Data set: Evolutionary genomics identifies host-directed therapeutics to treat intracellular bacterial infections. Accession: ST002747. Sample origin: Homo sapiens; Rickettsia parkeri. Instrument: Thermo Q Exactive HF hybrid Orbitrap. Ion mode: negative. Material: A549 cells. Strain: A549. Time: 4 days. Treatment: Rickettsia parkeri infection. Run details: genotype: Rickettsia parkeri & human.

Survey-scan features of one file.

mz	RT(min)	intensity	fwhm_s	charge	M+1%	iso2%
113.0086	1.71	1.1e5	7	-	-	-
137.0417	1.72	2.7e5	7	-	-	-
227.9050	1.72	1.0e5	5	-	-	-
73.0294	1.72	1.0e5	3	-	-	-
115.0036	1.73	4.8e5	11	-	-	-
141.8678	1.73	3.5e5	9	-	-	-
185.8655	1.73	2.4e5	8	-	-	-
143.8649	1.73	2.4e5	8	-	-	-
112.9635	1.73	1.2e5	14	-	-	-
90.9877	1.75	2.4e5	13	-	-	-
82.9719	1.75	2.2e5	108	-	-	-
167.9316	1.75	1.8e5	7	-	-	-
129.9756	1.76	3.7e5	35	-	-	-
149.9124	1.76	1.1e5	2	-	-	-
163.9287	1.78	2.0e5	25	-	-	-
292.8962	1.78	1.1e5	24	-	-	-
241.8291	1.79	3.1e5	6	-	-	-
214.8223	1.79	1.6e5	7	-	-	-
200.0312	1.80	9.6e5	9	1	8	-
241.9708	1.80	3.3e5	3	-	-	-
137.0444	1.80	1.2e5	5	-	-	-
207.9185	1.80	9.9e5	33	-	-	-
117.0556	1.80	6.0e5	17	-	-	-
137.0419	1.80	2.1e5	5	-	-	-
509.0683	1.80	1.0e5	5	-	-	-
103.9200	1.81	6.2e5	6	-	-	-
242.8994	1.81	6.0e5	30	-	-	-
149.9126	1.81	2.4e5	8	-	-	-
193.9106	1.81	1.9e5	6	-	-	-
264.9914	1.81	1.3e5	4	-	-	-
249.8920	1.81	1.2e5	25	-	-	-
246.8949	1.84	1.0e5	5	-	-	-
254.1357	1.87	1.2e5	7	-	-	-
224.9087	1.88	1.0e6	28	-	-	-
226.9090	1.88	2.1e5	26	-	-	-
241.8317	1.89	3.3e5	6	-	-	-
379.8655	1.89	2.2e5	32	-	-	-
616.2387	1.89	1.0e5	10	-	-	-
91.0193	1.90	2.4e5	14	-	-	-
342.0877	1.96	1.3e6	8	-	-	-
